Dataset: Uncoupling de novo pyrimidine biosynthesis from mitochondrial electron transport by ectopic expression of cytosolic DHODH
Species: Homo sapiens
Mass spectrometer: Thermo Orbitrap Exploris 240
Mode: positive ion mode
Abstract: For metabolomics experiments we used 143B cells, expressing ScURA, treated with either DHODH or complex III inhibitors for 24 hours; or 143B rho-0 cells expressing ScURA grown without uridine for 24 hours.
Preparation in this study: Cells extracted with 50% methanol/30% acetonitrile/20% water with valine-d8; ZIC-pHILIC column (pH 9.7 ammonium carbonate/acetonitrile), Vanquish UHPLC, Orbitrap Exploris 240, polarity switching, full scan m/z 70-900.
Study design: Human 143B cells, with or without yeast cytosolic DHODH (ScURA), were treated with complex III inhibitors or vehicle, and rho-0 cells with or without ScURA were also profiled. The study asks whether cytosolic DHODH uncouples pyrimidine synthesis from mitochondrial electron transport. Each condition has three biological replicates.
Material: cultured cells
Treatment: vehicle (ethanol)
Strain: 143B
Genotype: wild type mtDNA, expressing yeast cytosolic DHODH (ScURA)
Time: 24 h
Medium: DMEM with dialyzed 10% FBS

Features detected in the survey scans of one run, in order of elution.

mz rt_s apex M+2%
378.285 669 9.7e4 -
188.176 670 3.6e5 -
138.068 670 2.6e5 -
240.144 670 1.3e5 -
789.012 670 7.3e4 -
325.161 670 6.5e4 -
464.018 672 1.2e5 -
366.041 673 3.9e5 -
520.023 673 3.4e5 -
542.005 673 2.9e5 -
388.023 673 1.1e5 -
788.878 673 8.4e4 -
563.987 673 7.7e4 -
665.129 674 7.4e5 9
304.066 674 6.1e5 -
360.033 674 3.8e5 -
425.140 674 3.4e5 -
555.147 674 1.8e5 -
286.056 674 1.7e5 -
660.173 674 1.2e5 -
674.005 674 1.1e5 -
739.699 674 9.5e4 -
213.094 674 9.2e4 -
687.111 674 8.4e4 -
224.113 674 6.7e4 -
419.023 674 6.5e4 -
535.988 674 6.3e4 -
212.055 674 6.0e4 -
284.197 675 7.4e5 -
276.071 675 1.7e5 -
240.144 675 1.3e5 -
695.988 675 1.1e5 -
401.050 675 7.3e4 -
257.153 675 1.3e5 -
258.061 675 1.0e5 -
717.969 675 1.0e5 -
255.098 675 9.1e4 -
209.173 675 6.2e4 -
254.160 676 1.3e5 -
498.041 676 8.1e4 -
225.168 676 7.7e4 -
198.953 677 8.5e5 -
137.074 677 1.6e5 -
857.471 678 6.4e4 -
468.183 679 6.7e4 -
158.165 682 1.2e5 -
779.428 683 1.2e5 -
198.953 685 9.8e5 -
367.041 685 2.4e5 -
191.077 685 2.0e5 -
169.095 685 1.5e5 -
389.023 685 7.3e4 -
129.102 685 6.6e4 -
465.018 685 6.3e4 -
345.059 686 6.9e5 -
212.089 686 8.9e4 -
358.201 687 5.8e5 -
323.077 687 1.8e5 -
469.182 687 7.2e4 -
130.086 688 8.6e5 -
146.165 688 2.1e5 -
355.155 688 1.6e5 -
240.144 688 1.2e5 -
645.147 688 7.0e4 -
89.107 688 6.9e4 -
378.997 688 6.4e4 -
198.953 689 1.1e6 -
499.041 689 3.9e5 -
84.081 689 3.5e5 -
521.023 689 3.4e5 -
543.005 689 1.6e5 -
696.987 689 1.1e5 -
212.102 689 8.0e4 -
361.024 689 6.6e4 -
226.086 689 6.4e4 -
564.987 689 6.2e4 -
147.116 690 9.6e4 -
113.107 692 2.0e5 -
212.089 692 1.0e5 -
675.005 692 7.1e4 -
739.699 692 6.6e4 -
156.991 695 3.5e5 -
128.071 695 3.0e5 -
99.092 695 1.3e5 -
158.986 695 1.2e5 -
102.091 695 1.1e5 -
115.123 699 1.8e5 -
410.041 699 1.2e5 -
240.144 704 1.2e5 -
212.103 704 6.9e4 -
252.163 705 3.6e5 -
276.930 705 7.2e4 -
176.116 710 3.1e5 -
240.144 710 1.3e5 -
158.092 710 1.2e5 -
213.095 710 8.6e4 -
197.101 712 2.0e5 -
373.065 712 1.4e5 -
273.955 712 8.0e4 -
779.610 712 7.1e4 -
